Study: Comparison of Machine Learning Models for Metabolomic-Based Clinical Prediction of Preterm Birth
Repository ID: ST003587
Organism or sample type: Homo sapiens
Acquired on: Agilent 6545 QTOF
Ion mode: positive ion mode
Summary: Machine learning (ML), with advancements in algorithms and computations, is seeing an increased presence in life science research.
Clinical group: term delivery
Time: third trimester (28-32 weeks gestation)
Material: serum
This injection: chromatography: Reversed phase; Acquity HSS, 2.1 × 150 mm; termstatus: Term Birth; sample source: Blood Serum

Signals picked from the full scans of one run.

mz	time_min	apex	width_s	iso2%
121.028	8.43	8.6e2	4	-
324.037	8.43	8.0e2	5	-
299.182	8.43	4.7e3	4	-
275.161	8.43	1.8e3	17	-
379.207	8.45	2.7e3	4	-
432.268	8.45	1.0e3	11	-
251.127	8.45	1.7e3	4	-
301.177	8.45	7.1e2	4	-
209.117	8.46	1.0e3	4	-
500.377	8.46	1.0e3	12	-
544.403	8.46	9.6e2	11	-
349.161	8.46	9.3e2	4	-
174.559	8.46	6.8e2	4	-
437.192	8.47	3.6e3	3	-
439.228	8.47	2.9e3	4	-
397.218	8.48	1.6e3	3	-
313.176	8.48	1.2e3	5	-
410.254	8.49	7.1e2	11	-
456.351	8.50	1.1e3	10	-
142.976	8.51	1.4e3	67	-
319.150	8.51	1.1e3	3	-
659.406	8.52	8.1e2	12	-
193.120	8.52	8.5e2	5	-
332.314	8.53	1.4e3	4	-
153.127	8.53	1.2e3	4	-
295.188	8.53	8.4e2	6	-
231.135	8.53	2.2e3	5	-
171.138	8.53	1.1e3	4	-
331.150	8.53	8.6e2	6	-
233.608	8.53	8.0e2	3	-
209.153	8.54	3.6e3	4	-
369.226	8.54	3.6e3	4	-
277.140	8.54	2.0e3	4	-
213.095	8.54	1.9e3	4	-
637.895	8.54	7.1e2	10	-
423.233	8.55	9.7e2	4	-
176.143	8.56	4.6e3	4	-
306.203	8.56	1.0e3	4	-
303.155	8.57	1.3e3	5	-
305.207	8.57	8.7e2	10	-
615.882	8.58	8.5e2	10	-
186.185	8.59	3.1e3	3	-
439.228	8.59	2.8e3	4	-
491.297	8.59	9.6e2	20	-
321.166	8.59	7.6e2	5	-
207.135	8.61	1.6e3	5	-
615.380	8.61	1.3e3	12	-
415.210	8.61	8.4e2	4	-
185.154	8.61	6.9e2	4	-
186.956	8.62	1.6e3	127	-
469.286	8.62	1.3e3	13	-
593.869	8.62	9.0e2	10	-
237.145	8.62	7.9e2	4	-
286.143	8.63	3.4e3	3	-
195.583	8.63	2.2e3	4	-
355.148	8.63	1.0e3	4	-
269.137	8.63	7.1e2	5	-
332.315	8.63	1.8e3	4	-
445.198	8.63	8.1e2	12	-
305.171	8.63	8.0e2	11	-
209.116	8.63	7.7e2	4	-
349.160	8.63	7.6e2	5	-
519.312	8.64	7.0e2	10	-
252.122	8.64	1.8e3	4	-
571.855	8.64	8.6e2	10	-
327.006	8.65	1.4e3	5	-
261.145	8.65	1.4e3	5	-
119.085	8.65	1.2e3	4	-
165.572	8.65	1.1e3	4	-
348.988	8.66	4.1e3	5	-
317.134	8.66	1.7e3	3	-
329.003	8.66	1.5e3	5	-
571.354	8.66	1.5e3	10	-
98.984	8.66	1.2e3	6	-
352.983	8.66	1.1e3	5	-
350.986	8.67	4.3e3	5	-
251.163	8.67	3.9e3	4	-
373.254	8.67	3.2e3	6	-
289.176	8.67	2.7e3	4	-
325.197	8.67	2.3e3	4	-
523.301	8.67	1.8e3	3	-
135.080	8.67	1.3e3	4	-
239.125	8.67	1.2e3	4	-
258.278	8.67	1.1e3	6	-
417.223	8.67	1.0e3	4	-
365.192	8.67	8.6e2	5	-
447.273	8.67	1.7e3	14	-
212.200	8.67	1.0e3	4	-
339.213	8.68	1.1e3	4	-
422.782	8.68	6.9e2	12	-
549.843	8.69	8.8e2	10	-
447.775	8.69	8.0e2	12	-
164.077	8.69	1.3e3	4	-
407.202	8.69	8.0e2	6	-
327.155	8.69	7.6e2	5	-
345.202	8.70	2.5e3	5	-
184.591	8.70	1.6e3	3	-
425.260	8.70	2.1e3	14	-
257.174	8.70	1.8e3	4	-
271.189	8.70	1.3e3	4	-
341.171	8.70	1.1e3	6	-
316.187	8.71	2.9e3	5	-
200.106	8.71	2.1e3	4	-
330.299	8.71	1.6e3	4	-
361.257	8.72	3.9e3	3	-
371.325	8.72	8.1e2	4	-
475.286	8.72	7.0e2	9	-
343.246	8.73	4.5e3	3	-
403.749	8.73	9.6e2	14	-
186.185	8.74	6.8e2	8	-
355.148	8.74	1.3e3	4	-
324.216	8.74	1.2e3	4	-
390.157	8.74	9.5e2	4	-
216.096	8.74	7.5e2	5	-
329.208	8.74	7.3e2	4	-
235.167	8.75	2.0e3	6	-
527.328	8.75	1.2e3	11	-
293.172	8.76	1.1e3	6	-
309.159	8.77	2.3e3	4	-
379.171	8.78	2.5e3	3	-
403.247	8.78	2.4e3	14	-
381.234	8.78	2.2e3	13	-
739.479	8.78	1.5e3	13	-
505.316	8.78	1.2e3	9	-
217.121	8.78	8.9e2	3	-
621.416	8.79	9.4e2	7	-
323.182	8.80	7.3e2	6	-
351.214	8.80	1.8e3	4	-
468.306	8.80	1.6e3	4	-
224.603	8.80	1.1e3	3	-
253.631	8.80	7.2e2	3	-
369.226	8.81	2.4e3	4	-
295.153	8.81	1.5e3	4	-
313.165	8.81	1.5e3	4	-
398.239	8.81	1.1e3	4	-
221.117	8.81	7.7e2	4	-
351.110	8.81	6.8e2	4	-
407.181	8.82	1.6e3	4	-
759.426	8.82	8.8e2	3	-
413.323	8.82	8.5e2	5	-
490.289	8.82	7.9e2	4	-
386.252	8.82	2.3e3	4	-
195.137	8.82	6.9e2	5	-
283.129	8.83	4.5e3	4	-
412.319	8.83	3.2e3	5	-
695.453	8.83	3.1e3	12	-
453.244	8.83	3.0e3	3	-
163.585	8.83	2.1e3	4	-
431.260	8.83	1.2e3	4	-
331.141	8.83	1.0e3	4	-
483.301	8.83	8.9e2	11	-
777.392	8.84	2.5e3	3	-
269.171	8.84	7.8e2	5	-
143.072	8.84	6.7e2	3	-
254.100	8.85	1.1e3	4	-
233.586	8.85	2.1e3	3	-
335.145	8.85	9.1e2	7	-
404.218	8.85	7.8e2	3	-
795.358	8.85	7.5e2	2	-
172.169	8.86	1.9e3	4	-
181.075	8.86	1.2e3	4	-
646.471	8.86	8.0e2	12	-
160.562	8.87	2.8e3	4	-
652.430	8.88	1.5e3	11	-
666.413	8.88	7.9e2	9	-
298.175	8.88	7.3e2	4	-
651.427	8.89	5.5e3	11	-
564.346	8.90	7.6e2	13	-
449.213	8.91	1.9e3	4	-
335.182	8.92	2.9e3	5	-
325.163	8.92	2.4e3	4	-
157.083	8.92	1.3e3	102	-
347.181	8.92	1.0e3	6	-
319.187	8.92	9.9e2	13	-
296.161	8.93	3.0e3	5	-
251.198	8.93	1.2e3	6	-
285.106	8.94	4.2e3	2	-
140.068	8.94	1.7e3	7	-
267.155	8.94	1.2e3	7	-
483.254	8.94	1.0e3	3	-
276.194	8.94	8.5e2	4	-
359.219	8.94	2.7e3	4	-
289.138	8.94	2.1e3	3	-
345.202	8.94	1.4e3	7	-
107.967	8.94	1.4e3	5	-
244.128	8.94	1.3e3	5	-
380.254	8.94	9.2e2	6	-
569.327	8.94	8.8e2	3	-
369.127	8.94	8.5e2	2	-
306.205	8.94	7.8e2	3	-
284.116	8.94	7.7e2	4	-
351.176	8.94	7.7e2	6	-
353.093	8.94	6.8e2	2	-
411.203	8.95	4.6e3	3	-
285.145	8.95	2.5e3	4	-
299.080	8.95	2.4e3	5	-
226.950	8.95	2.2e3	2	-
271.086	8.95	2.0e3	4	-
238.111	8.95	1.9e3	4	-
197.084	8.95	1.8e3	4	-
297.109	8.95	1.6e3	4	46
90.976	8.95	1.5e3	3	-
203.101	8.95	1.1e3	3	-
644.401	8.95	8.6e2	11	-
243.090	8.95	8.4e2	4	-
303.119	8.95	7.5e2	4	-
421.120	8.95	7.2e2	2	-
353.132	8.95	3.4e3	2	-
278.208	8.95	2.9e3	6	-
353.192	8.95	1.7e3	5	-
327.192	8.96	2.2e3	6	-
365.192	8.96	1.4e3	4	-
357.202	8.96	1.3e3	4	-
447.195	8.96	1.2e3	2	-
602.445	8.96	1.2e3	11	-
405.223	8.96	1.0e3	4	-
319.150	8.96	1.7e3	3	-
420.257	8.96	1.3e3	3	-
333.165	8.96	7.6e2	5	-
297.145	8.97	5.2e3	3	-
497.271	8.97	4.6e3	4	-
235.166	8.97	2.6e3	6	-
645.323	8.97	2.0e3	3	-
623.340	8.97	1.5e3	4	-
520.321	8.97	1.4e3	17	-
191.179	8.98	1.9e3	4	-
518.324	8.98	9.4e2	4	-
249.181	8.98	9.3e2	6	-
153.127	8.98	8.0e2	5	-
153.590	8.98	7.9e2	3	-
622.388	8.98	8.5e2	12	-
135.116	8.98	8.0e2	8	-
517.843	8.98	7.1e2	11	-
209.190	8.99	4.9e3	4	-
274.179	8.99	1.4e3	4	-
135.080	8.99	9.7e2	4	-
119.085	9.00	3.2e3	4	-
281.137	9.00	1.0e3	4	-
600.375	9.00	9.3e2	11	-
91.054	9.00	8.9e2	4	-
247.595	9.00	8.7e2	5	-
227.082	9.00	2.4e3	4	-
846.440	9.00	1.1e3	3	-
285.203	9.01	1.7e3	4	-
234.148	9.01	1.3e3	4	-
253.631	9.01	4.3e3	4	-
460.267	9.01	4.2e3	4	7
329.208	9.02	1.7e3	10	-
564.378	9.02	2.5e3	10	-
187.585	9.02	1.9e3	3	-
558.419	9.02	1.3e3	10	-
295.189	9.03	2.6e3	4	-
393.220	9.03	2.1e3	5	-
498.307	9.04	2.1e3	14	-
569.327	9.04	7.4e2	4	-
369.225	9.04	2.8e3	4	-
542.330	9.04	1.4e3	14	-
476.796	9.04	1.4e3	12	-
224.603	9.04	1.2e3	4	-
298.176	9.04	1.1e3	4	-
310.234	9.04	9.2e2	4	-
495.830	9.04	8.6e2	11	-
186.185	9.05	3.4e3	4	-
321.166	9.05	7.1e2	8	-
473.816	9.06	1.1e3	13	-
176.143	9.07	4.1e3	5	-
239.161	9.07	2.6e3	4	-
212.201	9.07	1.3e3	3	-
498.809	9.07	1.1e3	14	-
578.361	9.07	8.4e2	12	-
111.116	9.07	6.9e2	4	-
476.294	9.07	2.9e3	13	-
247.166	9.08	2.1e3	5	-
198.185	9.09	1.3e3	4	-
279.192	9.10	9.8e2	9	-
451.803	9.10	1.4e3	14	-
454.282	9.11	4.0e3	11	-
514.393	9.11	1.6e3	10	-
556.349	9.11	7.7e2	11	-
241.119	9.11	7.3e2	4	-
112.956	9.11	6.8e2	24	-
122.096	9.11	1.1e3	9	-
333.166	9.12	2.0e3	4	-
219.137	9.12	1.0e3	5	-
335.218	9.12	6.7e2	11	-
329.171	9.12	6.7e2	4	-
274.179	9.13	5.1e3	4	-
454.783	9.13	1.7e3	12	-
307.223	9.13	1.3e3	6	-
197.593	9.13	1.1e3	4	-
190.159	9.14	2.6e3	6	-
292.190	9.14	7.6e2	6	-
276.195	9.14	1.8e3	4	-
432.268	9.15	4.4e3	13	-
494.322	9.15	4.3e3	4	-
323.157	9.15	1.6e3	3	-
266.638	9.15	1.3e3	5	-
540.304	9.15	2.6e3	4	-
516.304	9.15	1.4e3	4	-
497.270	9.15	1.2e3	4	-
500.275	9.15	7.7e2	4	-
429.790	9.16	1.4e3	14	-
278.638	9.16	2.4e3	5	-
303.192	9.17	2.8e3	4	-
259.166	9.17	1.0e3	9	-
615.380	9.17	8.3e2	11	-
423.233	9.17	5.2e3	4	-
425.213	9.17	2.7e3	4	-
327.212	9.17	7.6e2	6	-
335.160	9.18	3.9e3	4	-
425.248	9.18	9.6e2	4	-
841.547	9.18	6.8e2	11	-
470.367	9.19	1.1e3	9	-
275.161	9.19	8.4e2	6	-
279.154	9.19	1.0e3	4	-
290.638	9.20	2.5e3	4	-
564.304	9.20	3.6e3	3	-
593.366	9.20	1.3e3	14	-
495.189	9.21	1.2e3	3	-
153.573	9.21	6.9e2	4	-
332.278	9.22	4.3e3	3	-
191.179	9.22	4.3e3	4	-
242.116	9.22	3.4e3	3	-
235.167	9.22	2.3e3	6	-
135.116	9.22	2.1e3	4	-
353.207	9.22	1.3e3	4	-
365.171	9.22	1.3e3	5	22
209.189	9.22	9.9e2	5	-
483.225	9.22	9.2e2	4	-
297.241	9.22	7.6e2	4	-
445.278	9.22	3.2e3	3	-
253.215	9.22	1.7e3	4	-
462.304	9.22	8.4e2	4	-
489.241	9.22	8.3e2	4	-
407.777	9.23	1.3e3	13	-
427.267	9.23	1.3e3	4	-
249.145	9.23	9.4e2	5	-
175.604	9.23	8.9e2	4	-
410.255	9.24	4.9e3	12	-
797.521	9.24	1.4e3	12	-
319.187	9.24	7.6e2	4	-
593.868	9.24	7.6e2	11	-
145.122	9.25	4.0e3	4	-
289.236	9.26	5.3e3	4	-
73.064	9.26	2.7e3	4	-
397.254	9.26	1.5e3	4	-
164.095	9.26	1.1e3	5	-
278.175	9.26	6.8e2	5	-
327.192	9.27	1.4e3	11	-
511.286	9.27	1.2e3	5	-
452.275	9.27	9.1e2	4	-
439.229	9.27	4.2e3	4	-
290.240	9.27	7.6e2	4	-
754.498	9.28	1.1e3	11	-
186.185	9.28	3.7e3	4	-
388.744	9.28	1.6e3	12	-
227.200	9.29	2.1e3	4	-
571.856	9.29	9.6e2	13	-
305.207	9.30	1.3e3	5	-
111.116	9.30	1.1e3	4	-
310.200	9.30	8.1e2	3	-
753.495	9.31	3.3e3	11	-
279.098	9.31	2.4e3	4	-
571.354	9.31	1.8e3	15	-
330.225	9.31	1.3e3	4	-
148.580	9.31	1.1e3	4	-
376.304	9.31	8.4e2	4	-
211.132	9.31	8.0e2	5	-
301.131	9.31	7.1e2	4	-
388.242	9.31	4.3e3	12	-
295.189	9.31	2.6e3	4	-
351.155	9.31	1.4e3	4	-
199.169	9.31	1.2e3	4	-
358.257	9.31	8.4e2	3	-
647.374	9.31	8.2e2	3	-
679.458	9.31	7.3e2	8	-
325.197	9.32	3.7e3	4	-
313.200	9.32	1.3e3	4	-
239.161	9.32	1.1e3	4	-
423.233	9.34	1.4e3	4	-
104.106	9.34	9.7e2	4	-
275.624	9.34	9.1e2	5	-
704.513	9.36	9.8e2	10	-
546.863	9.36	8.8e2	14	-
549.341	9.37	2.4e3	13	-
261.181	9.37	7.3e2	5	-
365.171	9.37	1.4e3	4	-
331.150	9.38	5.4e3	4	-
326.196	9.38	1.3e3	4	-
415.210	9.38	1.5e3	5	-
511.286	9.39	2.2e3	4	-
524.850	9.39	1.3e3	11	-
365.191	9.40	1.0e3	5	-
336.164	9.40	9.4e2	3	-
354.229	9.40	7.5e2	5	-
453.166	9.40	7.4e2	4	-
366.229	9.40	1.3e3	13	-
353.229	9.41	2.1e3	4	-
527.328	9.42	3.2e3	12	-
439.263	9.42	1.2e3	3	-
